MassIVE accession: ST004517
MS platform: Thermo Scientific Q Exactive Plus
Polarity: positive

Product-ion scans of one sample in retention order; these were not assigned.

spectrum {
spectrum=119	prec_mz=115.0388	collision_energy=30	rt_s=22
#M/Z;relative abundance
65.0212;1000
70.0836;949
100.0264;811
81.9371;774
79.9141;762
}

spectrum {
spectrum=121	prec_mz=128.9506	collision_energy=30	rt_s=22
#M/Z;relative abundance
97.4217;1000
54.3954;979
99.4053;912
87.0010;863
69.1835;839
63.5380;789
}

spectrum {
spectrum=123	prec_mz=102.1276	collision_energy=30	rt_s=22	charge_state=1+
#M/Z;relative abundance
88.6964;1000
52.8072;901
92.2467;879
96.1593;813
}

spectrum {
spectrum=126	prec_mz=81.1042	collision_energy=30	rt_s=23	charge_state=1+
#M/Z;relative abundance
81.1043;1000
79.0545;240
53.0394;105
65.9942;53
56.9655;46
}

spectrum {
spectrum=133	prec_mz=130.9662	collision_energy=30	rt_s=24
#M/Z;relative abundance
85.9285;1000
69.0589;969
70.9380;966
53.0714;945
111.9567;942
93.0729;927
53.9400;907
69.0550;906
72.9380;902
94.9712;892
}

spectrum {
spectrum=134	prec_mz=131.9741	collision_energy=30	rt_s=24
#M/Z;relative abundance
86.6876;1000
127.4653;994
72.9378;966
80.7673;948
}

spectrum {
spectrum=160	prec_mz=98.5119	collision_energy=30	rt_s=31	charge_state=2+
#M/Z;relative abundance
81.0701;1000
72.9376;295
87.0041;292
79.0547;289
55.0549;230
113.9637;209
70.0656;170
56.9428;166
131.9743;162
57.9354;157
}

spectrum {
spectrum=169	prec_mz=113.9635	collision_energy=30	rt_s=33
#M/Z;relative abundance
69.9922;1000
96.3051;556
50.2334;487
}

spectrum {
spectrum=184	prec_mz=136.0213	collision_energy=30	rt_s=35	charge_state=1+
#M/Z;relative abundance
136.0217;1000
97.4214;378
88.6399;345
63.6843;342
77.6620;330
72.4668;325
53.2890;315
}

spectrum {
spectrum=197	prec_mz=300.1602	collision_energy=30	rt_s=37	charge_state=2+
#M/Z;relative abundance
84.0810;1000
81.0338;522
231.1237;405
210.1293;387
240.1289;384
273.1447;364
282.1501;287
255.1339;272
246.1290;239
237.1233;219
}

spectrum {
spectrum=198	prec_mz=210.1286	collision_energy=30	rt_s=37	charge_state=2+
#M/Z;relative abundance
84.0810;1000
81.0338;335
135.5944;209
129.1023;147
130.0864;144
82.0655;107
168.5997;107
110.0601;103
147.1128;74
111.0441;74
}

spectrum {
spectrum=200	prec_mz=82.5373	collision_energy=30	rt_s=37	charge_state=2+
#M/Z;relative abundance
71.0296;1000
82.5374;223
80.0348;175
100.0244;171
71.5302;140
62.0244;72
118.0349;61
72.0284;54
94.0451;28
80.5352;25
}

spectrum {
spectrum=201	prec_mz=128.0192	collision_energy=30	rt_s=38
#M/Z;relative abundance
128.0196;1000
105.0038;780
86.9929;762
54.5866;552
106.5418;534
50.7059;480
}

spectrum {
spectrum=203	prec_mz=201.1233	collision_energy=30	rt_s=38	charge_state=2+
#M/Z;relative abundance
218.9838;1000
190.9886;382
84.0810;220
219.9848;217
241.9998;121
84.9599;116
162.9938;92
191.9898;83
81.0338;82
82.0654;54
}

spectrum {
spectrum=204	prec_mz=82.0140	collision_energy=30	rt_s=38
#M/Z;relative abundance
71.0296;1000
80.0347;203
56.9654;105
62.0243;64
82.0140;44
}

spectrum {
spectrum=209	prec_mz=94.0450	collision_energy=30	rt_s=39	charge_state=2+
#M/Z;relative abundance
71.0296;1000
80.0348;304
82.5374;151
71.5301;135
100.0244;68
72.0284;66
62.0244;44
80.5354;36
83.0380;28
91.5425;26
}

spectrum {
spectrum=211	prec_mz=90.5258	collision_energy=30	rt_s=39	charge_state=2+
#M/Z;relative abundance
56.9655;1000
100.0243;639
76.5156;557
118.0349;368
85.5207;321
73.0846;218
88.0233;200
67.5105;189
80.0347;173
60.0450;146
}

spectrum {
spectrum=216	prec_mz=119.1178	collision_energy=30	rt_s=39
#M/Z;relative abundance
71.2162;1000
58.2338;856
70.2306;766
}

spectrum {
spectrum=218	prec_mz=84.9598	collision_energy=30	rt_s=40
#M/Z;relative abundance
84.9599;1000
69.0704;785
56.9654;499
71.9524;171
67.0548;35
}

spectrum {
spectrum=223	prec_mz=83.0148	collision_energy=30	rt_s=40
#M/Z;relative abundance
71.0296;1000
80.0347;231
72.0284;191
62.0244;57
81.0334;44
}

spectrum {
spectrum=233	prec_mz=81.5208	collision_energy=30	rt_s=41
#M/Z;relative abundance
71.0296;1000
56.9654;528
62.0243;53
79.0182;25
}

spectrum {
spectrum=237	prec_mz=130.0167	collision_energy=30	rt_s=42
#M/Z;relative abundance
84.0809;1000
70.0658;208
88.0624;179
}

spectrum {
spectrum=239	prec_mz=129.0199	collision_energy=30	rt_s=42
#M/Z;relative abundance
84.0812;1000
129.0208;341
70.0022;261
79.5824;248
}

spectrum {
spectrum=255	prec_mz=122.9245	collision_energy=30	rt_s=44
#M/Z;relative abundance
51.9754;1000
71.3396;936
65.7316;867
}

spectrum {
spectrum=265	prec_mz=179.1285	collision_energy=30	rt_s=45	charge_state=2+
#M/Z;relative abundance
84.0810;1000
228.1709;447
229.1547;310
147.6125;308
179.1286;262
152.0707;242
70.0656;223
85.0650;188
67.0548;176
92.0782;138
}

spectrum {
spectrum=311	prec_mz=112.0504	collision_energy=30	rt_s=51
#M/Z;relative abundance
52.6269;1000
91.9341;912
}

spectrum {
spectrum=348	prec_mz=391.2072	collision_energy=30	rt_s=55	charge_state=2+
#M/Z;relative abundance
355.1865;1000
307.1653;842
391.2076;779
230.1389;662
149.0234;525
116.0706;391
373.1979;270
164.1071;256
86.0966;202
212.1281;168
}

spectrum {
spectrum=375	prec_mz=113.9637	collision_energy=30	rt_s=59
#M/Z;relative abundance
82.0131;1000
81.2131;974
61.3733;954
}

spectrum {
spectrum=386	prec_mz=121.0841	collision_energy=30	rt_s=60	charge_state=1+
#M/Z;relative abundance
69.5151;1000
107.4298;516
66.5652;492
97.4249;486
55.5724;481
107.2547;461
80.0741;435
}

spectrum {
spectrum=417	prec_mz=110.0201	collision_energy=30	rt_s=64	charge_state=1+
#M/Z;relative abundance
79.8889;1000
57.4143;993
104.2335;977
58.0939;960
63.6220;959
66.2812;872
}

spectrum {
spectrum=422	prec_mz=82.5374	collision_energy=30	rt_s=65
#M/Z;relative abundance
71.0296;1000
80.0346;302
55.0549;141
72.0284;76
62.0244;51
}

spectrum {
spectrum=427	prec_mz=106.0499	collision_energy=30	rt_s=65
#M/Z;relative abundance
64.4359;1000
82.3219;971
57.7979;961
60.3964;943
}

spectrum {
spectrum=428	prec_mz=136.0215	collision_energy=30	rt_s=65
#M/Z;relative abundance
136.0215;1000
97.4239;586
70.2535;471
67.8612;467
62.7468;433
89.0838;419
109.2431;416
99.0711;403
}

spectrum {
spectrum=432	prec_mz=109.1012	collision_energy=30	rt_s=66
#M/Z;relative abundance
93.4456;1000
}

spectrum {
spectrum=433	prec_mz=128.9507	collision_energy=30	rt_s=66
#M/Z;relative abundance
69.6358;1000
97.4211;785
50.4830;517
96.8356;443
58.7701;423
53.1696;387
}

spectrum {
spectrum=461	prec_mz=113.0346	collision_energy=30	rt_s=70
#M/Z;relative abundance
69.5884;1000
97.4256;681
73.5404;528
72.0282;511
93.5121;496
66.5899;475
}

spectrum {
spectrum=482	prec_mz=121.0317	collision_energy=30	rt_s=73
#M/Z;relative abundance
88.1125;1000
86.2201;976
114.5569;879
}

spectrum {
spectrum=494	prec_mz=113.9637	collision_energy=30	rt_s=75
#M/Z;relative abundance
111.8504;1000
69.7661;934
97.4260;801
101.5399;780
64.8133;762
61.6088;742
54.1823;688
}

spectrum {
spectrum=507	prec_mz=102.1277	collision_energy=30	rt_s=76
#M/Z;relative abundance
61.1805;1000
70.6144;983
57.6017;786
85.2405;758
60.1351;754
97.6556;710
63.3416;704
61.5727;655
61.6916;636
}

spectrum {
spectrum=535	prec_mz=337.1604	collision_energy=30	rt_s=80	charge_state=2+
#M/Z;relative abundance
253.1184;1000
301.1399;722
72.0813;584
114.0914;457
217.1185;451
150.0916;294
319.1503;268
175.1078;264
283.1291;202
85.0286;195
}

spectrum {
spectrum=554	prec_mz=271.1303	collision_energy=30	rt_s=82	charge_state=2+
#M/Z;relative abundance
85.0285;1000
147.1128;660
84.0810;567
130.0863;383
171.0764;379
379.2014;372
56.0502;370
157.0969;345
129.1021;315
127.0389;274
}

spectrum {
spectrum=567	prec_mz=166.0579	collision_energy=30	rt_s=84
#M/Z;relative abundance
120.0807;1000
103.0541;35
131.0491;34
121.0841;33
124.0473;21
}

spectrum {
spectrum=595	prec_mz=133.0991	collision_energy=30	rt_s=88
#M/Z;relative abundance
87.0998;1000
86.0966;259
70.0737;77
69.0705;54
}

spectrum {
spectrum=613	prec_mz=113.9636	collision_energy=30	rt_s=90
#M/Z;relative abundance
97.4252;1000
67.8646;847
67.8687;705
91.3056;230
72.6082;222
51.1591;219
74.4109;214
58.1764;213
53.7301;191
65.4661;187
}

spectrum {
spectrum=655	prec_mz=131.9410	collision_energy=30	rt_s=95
#M/Z;relative abundance
86.0966;1000
68.8701;162
97.4258;86
128.8231;53
75.6157;53
53.4029;49
50.0005;49
120.1979;48
75.3355;44
}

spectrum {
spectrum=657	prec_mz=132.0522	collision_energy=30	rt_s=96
#M/Z;relative abundance
86.0966;1000
70.6177;47
97.5014;46
57.0077;45
56.1345;43
69.4277;42
73.8922;41
56.6789;41
71.3494;41
}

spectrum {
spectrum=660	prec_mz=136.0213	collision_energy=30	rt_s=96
#M/Z;relative abundance
68.3736;1000
97.4247;798
136.0221;741
132.8639;355
55.8107;274
92.8773;273
61.7173;256
52.7194;254
}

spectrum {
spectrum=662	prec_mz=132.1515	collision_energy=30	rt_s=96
#M/Z;relative abundance
86.0967;1000
123.0954;51
98.8557;48
101.0180;46
113.9693;43
}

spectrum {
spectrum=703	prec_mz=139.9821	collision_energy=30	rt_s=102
#M/Z;relative abundance
68.0662;1000
116.9664;698
139.9826;496
80.9453;164
}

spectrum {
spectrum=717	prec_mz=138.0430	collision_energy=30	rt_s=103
#M/Z;relative abundance
113.0186;1000
51.8869;892
110.8109;852
114.5799;771
65.4098;760
57.8066;757
76.2022;757
114.3887;746
}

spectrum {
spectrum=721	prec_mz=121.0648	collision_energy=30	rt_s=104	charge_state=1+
#M/Z;relative abundance
54.5439;1000
62.0388;925
}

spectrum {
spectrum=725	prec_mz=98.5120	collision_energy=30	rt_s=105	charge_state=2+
#M/Z;relative abundance
81.0701;1000
87.0041;304
79.0545;203
72.9377;193
113.9638;155
131.9744;125
70.0657;122
55.0549;121
71.0496;116
57.9354;85
}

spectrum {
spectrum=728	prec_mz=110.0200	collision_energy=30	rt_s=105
#M/Z;relative abundance
97.4240;1000
70.0056;804
108.2509;563
59.4489;559
}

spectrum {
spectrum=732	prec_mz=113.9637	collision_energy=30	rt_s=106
#M/Z;relative abundance
54.9900;1000
56.7703;986
112.3492;977
60.8759;972
70.2122;954
51.7776;928
88.4751;921
}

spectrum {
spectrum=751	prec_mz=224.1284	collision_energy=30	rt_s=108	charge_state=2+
#M/Z;relative abundance
224.1283;1000
165.0548;397
93.0700;276
121.0649;185
200.9729;125
178.0863;121
58.0658;118
155.9748;111
60.0815;77
79.0546;74
}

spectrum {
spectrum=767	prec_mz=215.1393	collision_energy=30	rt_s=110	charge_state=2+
#M/Z;relative abundance
70.0657;1000
215.1395;274
128.1068;76
116.0706;62
84.0811;62
72.0812;52
169.0612;37
129.1025;30
86.0965;28
71.0690;25
}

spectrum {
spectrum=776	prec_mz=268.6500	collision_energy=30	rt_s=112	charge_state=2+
#M/Z;relative abundance
85.0285;1000
84.0809;993
152.0567;774
86.0966;586
129.1025;551
137.0456;528
128.1072;408
147.1132;370
226.6290;359
127.0392;323
}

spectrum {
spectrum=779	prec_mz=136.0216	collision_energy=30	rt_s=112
#M/Z;relative abundance
136.0214;1000
105.2555;570
76.2360;546
130.8268;531
114.4350;467
120.3976;465
125.4673;448
74.7889;430
}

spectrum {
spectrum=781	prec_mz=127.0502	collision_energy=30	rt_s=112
#M/Z;relative abundance
65.6498;1000
63.6004;962
60.1057;922
}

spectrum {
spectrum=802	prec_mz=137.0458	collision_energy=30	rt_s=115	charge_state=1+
#M/Z;relative abundance
137.0461;1000
70.2410;291
97.4226;258
100.0634;214
63.1610;196
85.3185;196
63.6803;192
}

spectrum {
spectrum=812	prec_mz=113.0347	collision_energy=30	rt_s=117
#M/Z;relative abundance
97.4251;1000
61.2371;904
101.2029;845
81.3532;762
109.1607;716
}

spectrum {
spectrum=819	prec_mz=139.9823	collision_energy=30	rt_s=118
#M/Z;relative abundance
116.9657;1000
139.9822;595
64.9324;200
96.0798;172
}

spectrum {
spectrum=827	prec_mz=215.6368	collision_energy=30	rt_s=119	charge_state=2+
#M/Z;relative abundance
116.0706;1000
128.1069;724
70.0657;618
72.0813;452
84.0810;397
129.1022;269
72.0449;177
258.1449;160
86.0966;138
257.1624;110
}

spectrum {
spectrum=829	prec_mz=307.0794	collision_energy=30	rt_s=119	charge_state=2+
#M/Z;relative abundance
152.0568;1000
136.0618;608
97.0283;292
153.0608;56
153.0405;46
357.4884;44
268.1059;42
70.2557;39
485.8871;39
157.3855;36
}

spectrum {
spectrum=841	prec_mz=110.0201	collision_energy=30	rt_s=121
#M/Z;relative abundance
70.0076;1000
83.5032;737
86.1026;695
104.4702;625
92.2704;613
86.8066;607
}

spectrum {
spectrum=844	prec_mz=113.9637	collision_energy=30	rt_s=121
#M/Z;relative abundance
97.4268;1000
64.2452;871
51.8521;822
69.8444;821
60.2371;726
106.3260;689
}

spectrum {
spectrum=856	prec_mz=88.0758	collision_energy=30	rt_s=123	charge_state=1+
#M/Z;relative abundance
88.0757;1000
70.0656;28
}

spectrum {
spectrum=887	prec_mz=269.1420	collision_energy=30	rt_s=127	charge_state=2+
#M/Z;relative abundance
85.0286;1000
84.0810;792
147.1129;578
130.0864;492
86.0965;357
127.0390;335
375.2247;295
129.1023;289
260.1966;276
97.0286;269
}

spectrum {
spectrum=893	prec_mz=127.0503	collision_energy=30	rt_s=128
#M/Z;relative abundance
76.3213;1000
96.3462;964
74.1119;913
84.8493;851
57.1905;833
117.7794;831
59.5135;820
50.4721;776
50.8779;770
57.1932;739
}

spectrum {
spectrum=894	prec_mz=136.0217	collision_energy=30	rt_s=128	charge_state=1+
#M/Z;relative abundance
136.0218;1000
51.4779;451
64.5926;333
60.2550;319
}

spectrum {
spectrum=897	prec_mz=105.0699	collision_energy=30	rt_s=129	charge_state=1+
#M/Z;relative abundance
70.0915;1000
54.2288;785
97.4225;695
52.5958;644
78.5289;631
89.6085;624
101.8154;611
84.7317;580
}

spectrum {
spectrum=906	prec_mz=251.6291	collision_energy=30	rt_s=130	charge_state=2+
#M/Z;relative abundance
156.0768;1000
98.9841;647
85.0285;517
110.0713;469
227.1138;378
59.0497;334
209.6078;257
86.0967;236
340.1998;220
128.1069;206
}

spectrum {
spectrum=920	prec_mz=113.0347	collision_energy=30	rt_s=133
#M/Z;relative abundance
83.7272;1000
97.7950;980
90.7968;925
}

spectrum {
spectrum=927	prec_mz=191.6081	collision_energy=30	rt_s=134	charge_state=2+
#M/Z;relative abundance
156.0773;1000
110.0715;817
128.1068;741
72.0449;642
167.9774;320
87.0443;292
227.1145;229
209.1034;223
59.0499;158
139.9823;131
}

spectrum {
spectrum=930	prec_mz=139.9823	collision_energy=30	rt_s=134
#M/Z;relative abundance
116.9662;1000
139.9822;972
92.9355;236
95.0130;227
}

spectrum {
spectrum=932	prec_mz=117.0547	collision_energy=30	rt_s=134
#M/Z;relative abundance
68.2785;1000
97.4239;712
88.2130;311
89.4560;309
}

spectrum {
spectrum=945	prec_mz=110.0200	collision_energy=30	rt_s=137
#M/Z;relative abundance
97.5790;1000
98.3260;930
54.9718;880
}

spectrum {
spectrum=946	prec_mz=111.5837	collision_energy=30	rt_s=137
#M/Z;relative abundance
90.2043;1000
70.2218;970
102.2789;885
52.0227;839
}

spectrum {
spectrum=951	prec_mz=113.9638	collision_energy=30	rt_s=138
#M/Z;relative abundance
69.5730;1000
53.8944;870
109.6761;825
93.6769;765
80.6283;709
}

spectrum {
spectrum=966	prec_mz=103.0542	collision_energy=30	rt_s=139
#M/Z;relative abundance
69.6364;1000
97.4268;811
98.0844;698
97.4211;664
60.8320;630
71.2231;604
}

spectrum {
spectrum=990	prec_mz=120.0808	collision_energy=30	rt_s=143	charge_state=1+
#M/Z;relative abundance
70.6301;1000
}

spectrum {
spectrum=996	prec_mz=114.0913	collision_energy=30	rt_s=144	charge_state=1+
#M/Z;relative abundance
66.6412;1000
}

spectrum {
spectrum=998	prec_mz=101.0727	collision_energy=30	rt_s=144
#M/Z;relative abundance
70.3473;1000
55.0894;875
58.5421;739
}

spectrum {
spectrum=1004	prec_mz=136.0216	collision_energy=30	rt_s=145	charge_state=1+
#M/Z;relative abundance
136.0216;1000
70.0675;241
77.6297;208
125.2943;195
120.9162;195
57.5084;185
94.7140;183
54.4967;177
}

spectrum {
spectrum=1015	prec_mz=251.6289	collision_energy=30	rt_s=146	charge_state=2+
#M/Z;relative abundance
156.0768;1000
110.0713;522
98.9841;518
85.0286;461
227.1144;372
86.0965;269
59.0498;257
209.6084;256
128.1069;249
69.0340;189
}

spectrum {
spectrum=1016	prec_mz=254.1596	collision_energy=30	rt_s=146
#M/Z;relative abundance
236.0673;1000
98.9839;759
87.0441;738
68.9143;645
140.0347;525
130.0860;447
68.0509;427
151.9022;403
68.9173;393
62.0140;366
}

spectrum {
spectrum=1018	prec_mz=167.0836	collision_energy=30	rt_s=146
#M/Z;relative abundance
121.0842;1000
120.0808;154
132.0525;37
104.0575;36
}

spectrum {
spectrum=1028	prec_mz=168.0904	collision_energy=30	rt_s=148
#M/Z;relative abundance
120.0808;1000
122.0876;859
121.0841;285
168.0914;62
130.9820;55
140.0339;48
116.9662;44
133.0547;42
103.0544;31
105.0608;24
}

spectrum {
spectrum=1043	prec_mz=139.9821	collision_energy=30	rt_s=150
#M/Z;relative abundance
116.9659;1000
67.8671;979
67.8630;546
97.4267;518
97.4203;485
139.9823;477
83.4604;208
133.4964;202
52.8700;183
}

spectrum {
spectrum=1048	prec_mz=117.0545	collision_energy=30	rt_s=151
#M/Z;relative abundance
68.2772;1000
97.4271;401
97.4212;372
}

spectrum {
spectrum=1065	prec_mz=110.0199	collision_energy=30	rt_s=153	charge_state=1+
#M/Z;relative abundance
50.2201;1000
101.2283;892
}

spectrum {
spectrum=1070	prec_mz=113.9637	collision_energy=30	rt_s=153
#M/Z;relative abundance
69.5728;1000
97.4273;662
96.8513;559
112.1764;517
60.4416;515
111.7794;510
83.8811;488
79.7367;440
}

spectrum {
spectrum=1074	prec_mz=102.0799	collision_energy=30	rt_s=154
#M/Z;relative abundance
97.4256;1000
53.1948;817
77.3113;729
64.9604;723
}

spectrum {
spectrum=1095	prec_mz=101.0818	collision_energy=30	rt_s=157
#M/Z;relative abundance
97.4259;1000
57.5641;908
67.5466;724
78.8326;692
60.6142;686
57.9768;681
59.5226;664
89.9369;663
}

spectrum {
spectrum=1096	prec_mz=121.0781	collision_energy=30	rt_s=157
#M/Z;relative abundance
71.8503;1000
57.5374;844
92.4665;825
66.2638;814
51.5461;772
55.7261;753
}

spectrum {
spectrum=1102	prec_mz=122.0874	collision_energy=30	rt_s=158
#M/Z;relative abundance
67.3659;1000
67.2082;907
57.1155;890
112.0874;886
81.5815;826
53.6876;820
111.1544;780
81.5768;773
}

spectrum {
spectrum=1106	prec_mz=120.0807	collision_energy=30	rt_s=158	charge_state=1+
#M/Z;relative abundance
70.2515;1000
53.4283;748
70.8664;681
76.6068;647
59.7738;636
54.6034;598
}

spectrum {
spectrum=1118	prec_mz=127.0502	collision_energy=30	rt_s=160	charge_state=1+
#M/Z;relative abundance
70.3482;1000
75.1138;601
63.7109;574
67.0380;537
54.1923;515
}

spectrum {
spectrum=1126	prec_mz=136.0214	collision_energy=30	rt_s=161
#M/Z;relative abundance
136.0218;1000
97.4250;505
104.3992;430
53.0767;422
93.7803;419
}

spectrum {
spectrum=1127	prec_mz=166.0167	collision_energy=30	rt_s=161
#M/Z;relative abundance
120.0808;1000
103.0542;39
131.0492;32
121.0842;30
107.0492;20
}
